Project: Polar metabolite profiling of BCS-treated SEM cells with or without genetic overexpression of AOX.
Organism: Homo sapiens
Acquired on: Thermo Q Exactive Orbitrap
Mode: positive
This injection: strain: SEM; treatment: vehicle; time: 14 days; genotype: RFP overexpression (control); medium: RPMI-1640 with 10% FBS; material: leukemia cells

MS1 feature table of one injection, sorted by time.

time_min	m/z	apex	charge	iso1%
9.37	235.633	1.8e5	-	-
9.37	98.023	1.7e5	-	-
9.37	136.112	1.5e5	-	-
9.37	686.090	1.4e5	-	-
9.40	492.112	5.9e5	-	-
9.40	567.049	3.7e5	-	-
9.40	281.060	2.6e5	-	-
9.40	133.019	1.9e5	-	-
9.40	559.053	1.8e5	-	-
9.40	303.081	1.4e5	-	-
9.40	217.081	1.1e5	-	-
9.40	738.127	1.0e5	-	-
9.40	305.057	9.6e4	-	-
9.40	295.209	8.7e4	-	-
9.40	314.107	6.5e4	-	-
9.40	250.999	5.7e4	-	-
9.42	743.084	5.7e5	1	34
9.42	257.076	4.5e5	-	-
9.42	347.070	4.3e5	-	-
9.42	230.149	3.2e5	-	-
9.42	188.055	3.0e5	-	-
9.42	693.128	2.8e5	-	-
9.42	323.143	2.4e5	-	-
9.42	230.026	2.3e5	-	-
9.42	276.070	2.1e5	-	-
9.42	329.060	2.0e5	-	-
9.42	333.068	1.8e5	-	-
9.42	239.065	1.7e5	-	-
9.42	292.971	1.3e5	-	-
9.42	450.102	1.2e5	-	-
9.42	101.016	1.1e5	-	-
9.42	270.053	1.1e5	-	-
9.42	275.086	1.1e5	-	-
9.42	245.076	1.1e5	-	-
9.42	571.083	9.8e4	-	-
9.42	338.093	9.6e4	-	-
9.42	566.056	9.6e4	-	-
9.42	199.169	9.4e4	-	-
9.42	207.047	8.3e4	-	-
9.42	415.078	8.3e4	-	-
9.42	72.044	5.7e4	-	-
9.45	250.091	3.7e5	-	-
9.45	212.052	3.6e5	-	-
9.45	473.117	3.5e5	-	-
9.45	294.081	3.3e5	-	-
9.45	461.014	3.2e5	-	-
9.45	184.073	2.9e5	-	-
9.45	333.105	2.7e5	-	-
9.45	233.026	2.6e5	-	-
9.45	323.106	2.5e5	-	-
9.45	172.060	2.4e5	-	-
9.45	417.042	1.9e5	-	-
9.45	134.044	1.7e5	-	-
9.45	178.070	1.7e5	-	-
9.45	301.051	1.6e5	-	-
9.45	263.073	1.5e5	-	-
9.45	255.058	1.5e5	-	-
9.45	214.032	1.4e5	-	-
9.45	268.101	1.3e5	-	-
9.45	296.096	1.1e5	-	-
9.45	412.087	9.8e4	-	-
9.45	182.026	9.4e4	-	-
9.45	419.108	8.9e4	-	-
9.45	415.026	8.5e4	-	-
9.45	127.039	8.3e4	-	-
9.45	148.096	7.0e4	-	-
9.45	200.037	6.1e4	-	-
9.45	218.110	5.7e4	-	-
9.47	88.112	5.2e5	-	-
9.47	466.097	3.6e5	-	-
9.47	364.103	2.9e5	-	-
9.47	96.044	2.5e5	-	-
9.47	172.116	1.3e5	-	-
9.47	126.055	1.2e5	-	-
9.47	222.096	1.2e5	-	-
9.47	160.060	1.1e5	-	-
9.47	143.056	1.1e5	-	-
9.47	145.049	1.0e5	-	-
9.47	391.096	7.6e4	-	-
9.47	245.112	7.4e4	-	-
9.47	241.154	5.7e4	-	-
9.50	508.108	4.2e5	-	-
9.50	267.097	3.9e5	-	-
9.50	666.128	2.8e5	1	24
9.50	101.059	2.2e5	-	-
9.50	290.066	1.4e5	-	-
9.50	427.097	1.4e5	-	-
9.50	100.075	1.3e5	-	-
9.50	507.111	1.3e5	-	-
9.50	361.169	1.3e5	-	-
9.50	298.038	1.1e5	-	-
9.50	221.002	1.0e5	-	-
9.50	115.039	6.1e4	-	-
9.50	178.158	5.2e4	-	-
9.50	300.200	5.2e4	-	-
9.52	361.181	6.7e5	1	13
9.52	302.097	2.2e5	-	-
9.52	120.044	2.0e5	-	-
9.52	190.049	8.0e4	-	-
9.52	393.288	6.3e4	-	-
9.52	170.117	6.2e4	-	-
9.52	138.091	5.1e4	-	-
9.55	227.113	3.3e5	-	-
9.55	240.107	1.4e5	-	-
9.55	177.159	1.4e5	-	-
9.55	544.173	7.1e4	-	-
9.55	434.332	6.1e4	-	-
9.57	203.113	7.9e4	-	-
9.57	123.099	4.8e4	-	-
9.60	371.039	3.6e5	-	-
9.60	113.107	3.1e5	-	-
9.60	332.077	1.3e5	-	-
9.60	255.008	1.2e5	-	-
9.60	377.048	1.1e5	-	-
9.60	175.071	1.1e5	-	-
9.60	214.179	7.6e4	-	-
9.60	73.028	6.4e4	-	-
9.62	146.165	6.4e5	-	-
9.62	158.154	3.9e5	-	-
9.62	537.040	3.2e5	-	-
9.62	151.096	3.0e5	-	-
9.62	479.129	2.5e5	-	-
9.62	358.070	2.5e5	-	-
9.62	145.097	1.7e5	-	-
9.62	333.058	1.3e5	-	-
9.62	444.377	1.3e5	-	-
9.62	269.099	1.3e5	-	-
9.62	244.164	1.2e5	-	-
9.62	160.133	1.2e5	-	-
9.62	344.216	1.2e5	-	-
9.62	354.058	1.1e5	-	-
9.62	234.096	1.0e5	-	-
9.62	721.499	1.0e5	-	-
9.62	75.031	9.8e4	-	-
9.62	274.273	9.2e4	-	-
9.65	170.042	5.6e5	-	-
9.65	317.081	5.2e5	-	-
9.65	85.028	3.5e5	-	-
9.65	295.112	3.1e5	-	-
9.65	153.070	2.4e5	-	-
9.65	198.052	2.3e5	-	-
9.65	192.024	2.1e5	-	-
9.65	89.054	2.1e5	-	-
9.65	226.037	1.9e5	-	-
9.65	333.175	1.8e5	-	-
9.65	260.075	1.6e5	-	-
9.65	339.062	1.5e5	-	-
9.65	85.052	1.2e5	-	-
9.65	143.154	9.1e4	-	-
9.65	253.179	7.4e4	-	-
9.65	152.128	6.3e4	-	-
9.67	104.107	5.5e5	-	-
9.67	249.107	5.0e5	-	-
9.67	131.047	2.8e5	-	-
9.67	132.076	2.6e5	-	-
9.67	107.065	2.2e5	-	-
9.67	161.164	2.1e5	-	-
9.67	219.097	2.0e5	-	-
9.67	172.071	1.3e5	-	-
9.67	115.123	1.3e5	-	-
9.67	222.112	1.1e5	-	-
9.67	184.180	1.1e5	-	-
9.67	127.061	9.1e4	-	-
9.67	157.169	8.4e4	-	-
9.67	548.142	7.7e4	-	-
9.67	95.060	7.6e4	-	-
9.67	319.078	6.2e4	-	-
9.69	130.089	2.1e5	-	-
9.69	242.076	1.9e5	-	-
9.69	296.130	1.9e5	-	-
9.69	129.138	1.8e5	-	-
9.69	227.102	1.4e5	-	-
9.69	89.107	1.3e5	-	-
9.69	100.112	1.2e5	-	-
9.69	193.143	1.2e5	-	-
9.69	118.122	9.4e4	-	-
9.69	680.471	6.5e4	-	-
9.72	340.025	5.6e5	-	-
9.72	538.133	3.1e5	-	-
9.72	516.151	2.8e5	-	-
9.72	263.086	2.3e5	-	-
9.72	184.044	2.2e5	-	-
9.72	361.088	1.8e5	-	-
9.72	250.987	1.7e5	-	-
9.72	154.044	1.4e5	-	-
9.72	155.106	1.2e5	-	-
9.72	116.107	9.0e4	-	-
9.72	540.044	7.3e4	-	-
9.74	222.028	5.5e5	-	-
9.74	194.084	1.5e5	-	-
9.74	134.117	1.3e5	-	-
9.74	367.092	1.3e5	-	-
9.74	148.096	1.0e5	-	-
9.77	104.107	3.6e5	-	-
9.77	353.121	1.6e5	-	-
9.77	123.080	9.6e4	-	-
9.79	550.205	5.5e5	-	-
9.79	242.125	5.3e5	-	-
9.79	582.207	3.4e5	-	-
9.79	298.095	1.9e5	-	-
9.79	536.164	1.6e5	-	-
9.79	350.069	1.4e5	-	-
9.79	425.042	1.2e5	-	-
9.79	91.783	1.1e5	-	-
9.79	73.064	8.0e4	-	-
9.82	86.096	6.4e5	-	-
9.82	80.973	2.5e5	-	-
9.82	264.053	1.9e5	-	-
9.82	166.062	1.8e5	-	-
9.82	92.046	1.2e5	-	-
9.82	174.204	1.0e5	-	-
9.82	116.034	1.0e5	-	-
9.82	445.975	8.7e4	-	-
9.82	538.043	8.0e4	-	-
9.84	71.073	2.9e5	-	-
9.84	369.116	2.5e5	-	-
9.84	178.122	1.7e5	-	-
9.84	149.059	1.7e5	-	-
9.84	186.052	1.6e5	-	-
9.84	166.026	1.5e5	-	-
9.84	202.180	1.2e5	-	-
9.84	284.031	9.5e4	-	-
9.87	263.048	2.3e5	-	-
9.87	270.147	2.0e5	-	-
9.87	401.148	1.9e5	-	-
9.87	159.185	1.8e5	-	-
9.87	158.165	9.4e4	-	-
9.89	710.110	5.7e5	1	27
9.89	398.079	1.7e5	-	-
9.89	76.458	1.6e5	-	-
9.89	871.191	1.5e5	-	-
9.89	193.142	1.4e5	-	-
9.89	150.127	1.0e5	-	-
9.92	336.138	1.3e5	-	-
9.92	713.112	1.2e5	-	-
9.92	95.101	9.7e4	-	-
9.92	71.571	4.6e4	-	-
9.94	192.138	1.3e5	-	-
9.94	345.103	1.0e5	-	-
9.94	610.177	8.5e4	-	-
9.94	355.066	7.1e4	-	-
9.94	106.086	5.8e4	-	-
9.94	91.054	4.2e4	-	-
9.97	321.052	3.1e5	-	-
9.97	543.024	1.8e5	-	-
9.97	716.150	1.3e5	-	-
9.97	272.999	1.2e5	-	-
9.97	376.024	1.1e5	-	-
9.97	340.987	1.1e5	-	-
9.97	478.097	8.4e4	-	-
9.97	126.265	7.8e4	-	-
9.97	290.268	7.5e4	-	-
9.97	96.044	6.6e4	-	-
9.97	309.078	6.5e4	-	-
9.97	295.210	6.4e4	-	-
9.97	154.049	6.1e4	-	-
9.99	306.074	4.3e5	-	-
9.99	128.143	3.6e5	-	-
9.99	530.053	2.0e5	-	-
9.99	310.111	1.3e5	-	-
9.99	378.066	1.3e5	-	-
9.99	379.104	7.7e4	-	-
9.99	457.301	6.0e4	-	-
9.99	177.032	6.0e4	-	-
9.99	127.061	5.8e4	-	-
9.99	352.319	5.5e4	-	-
10.02	133.060	5.9e5	-	-
10.02	170.057	4.0e5	-	-
10.02	154.074	3.0e5	-	-
10.02	247.092	1.8e5	-	-
10.02	441.160	1.5e5	-	-
10.02	214.071	1.3e5	-	-
10.02	191.127	9.8e4	-	-
10.02	124.039	8.6e4	-	-
10.02	237.169	8.6e4	-	-
10.02	393.288	8.2e4	-	-
10.02	215.102	8.0e4	-	-
10.02	537.164	7.5e4	-	-
10.02	322.094	6.5e4	-	-
10.02	198.148	6.5e4	-	-
10.02	89.107	5.9e4	-	-
10.02	178.158	5.7e4	-	-
10.02	134.081	5.5e4	-	-
10.02	268.102	5.0e4	-	-
10.02	166.086	4.7e4	-	-
10.04	475.092	3.9e5	1	32
10.04	212.139	3.2e5	-	-
10.04	184.141	2.5e5	-	-
10.04	196.060	2.3e5	-	-
10.04	491.088	1.6e5	-	-
10.04	195.003	1.3e5	-	-
10.04	721.500	8.9e4	-	-
10.04	214.180	7.4e4	-	-
10.04	200.164	6.9e4	-	-
10.04	237.196	6.8e4	-	-
10.04	140.010	6.4e4	-	-
10.07	448.045	1.5e5	-	-
10.07	166.063	1.1e5	-	-
10.07	271.103	7.9e4	-	-
10.07	384.293	4.3e4	-	-
10.09	459.068	6.0e5	1	21
10.09	130.159	5.9e5	-	-
10.09	415.078	1.4e5	-	-
10.09	342.041	1.2e5	-	-
10.09	499.061	1.1e5	-	-
10.09	365.103	7.6e4	-	-
10.09	253.066	7.4e4	-	-
10.09	164.055	6.8e4	-	-
10.09	393.098	6.5e4	-	-
10.09	123.099	5.7e4	-	-
10.09	167.081	5.7e4	-	-
10.09	436.339	5.5e4	-	-
10.09	425.041	5.3e4	-	-
10.12	120.065	6.1e5	-	-
10.12	224.076	2.9e5	-	-
10.12	428.081	2.0e5	-	-
10.12	194.117	1.7e5	-	-
10.12	446.092	1.5e5	-	-
10.12	75.100	1.2e5	-	-
10.12	112.039	1.0e5	-	-
10.12	255.008	9.8e4	-	-
10.12	178.070	9.1e4	-	-
10.12	141.138	8.8e4	-	-
10.12	338.340	8.5e4	-	-
10.12	167.068	7.9e4	-	-
10.12	302.085	7.7e4	-	-
10.12	280.101	7.6e4	-	-
10.12	128.034	7.2e4	-	-
10.12	129.065	7.1e4	-	-
10.12	273.119	6.7e4	-	-
10.12	160.060	5.9e4	-	-
10.12	431.381	5.8e4	-	-
10.12	179.127	4.7e4	-	-
10.12	85.028	4.3e4	-	-
10.14	233.026	6.1e5	-	-
10.14	205.081	4.9e5	-	-
10.14	174.039	3.5e5	-	-
10.14	611.095	1.4e5	-	-
10.14	431.071	1.2e5	-	-
10.14	337.086	1.2e5	-	-
10.14	131.034	1.1e5	-	-
10.14	235.056	1.1e5	-	-
10.14	156.029	1.0e5	-	-
10.14	173.055	9.9e4	-	-
10.14	337.029	9.7e4	-	-
10.14	436.064	8.8e4	-	-
10.14	72.044	7.3e4	-	-
10.14	181.083	7.3e4	-	-
10.14	428.273	4.8e4	-	-
10.14	451.048	4.1e4	-	-
10.17	450.017	3.7e5	1	15
10.17	320.107	3.7e5	1	14
10.17	489.113	2.6e5	-	-
10.17	123.080	6.4e4	-	-
10.17	532.438	6.1e4	-	-
10.17	708.504	6.0e4	-	-
10.17	680.471	5.8e4	-	-
10.17	167.033	5.2e4	-	-
10.17	157.133	4.9e4	-	-
10.17	234.096	4.8e4	-	-
10.17	287.220	4.7e4	-	-
10.17	225.071	4.6e4	-	-
10.17	471.998	4.5e4	-	-
10.17	207.159	4.2e4	-	-
10.17	416.078	4.1e4	-	-
10.19	451.117	1.2e5	-	-
10.19	642.027	9.2e4	-	-
10.19	208.044	8.7e4	-	-
10.19	187.180	8.5e4	-	-
10.19	203.175	6.5e4	-	-
10.19	287.086	6.2e4	-	-
10.19	152.016	6.2e4	-	-
10.19	212.164	6.0e4	-	-
10.19	211.096	5.7e4	-	-
10.19	647.453	5.3e4	-	-
10.19	146.044	5.2e4	-	-
10.19	274.273	4.9e4	-	-
10.19	137.065	4.2e4	-	-
10.19	465.990	4.2e4	-	-
10.19	459.027	4.1e4	-	-
10.19	193.133	4.0e4	-	-
10.22	186.062	3.2e5	-	-
10.22	212.043	1.6e5	-	-
10.22	323.106	1.6e5	-	-
10.22	414.058	1.3e5	-	-
10.22	506.012	8.8e4	-	-
10.22	222.112	7.8e4	-	-
10.22	452.320	6.5e4	-	-
10.22	256.029	5.6e4	-	-
10.22	190.034	5.6e4	-	-
10.22	813.127	5.4e4	-	-
10.22	248.076	5.4e4	-	-
10.22	315.057	5.3e4	-	-
10.22	450.003	5.3e4	-	-
10.22	129.018	5.3e4	-	-
10.22	653.052	4.3e4	-	-
10.22	237.107	4.3e4	-	-
10.24	191.066	4.3e5	-	-
10.24	230.065	3.2e5	-	-
10.24	168.065	2.4e5	-	-
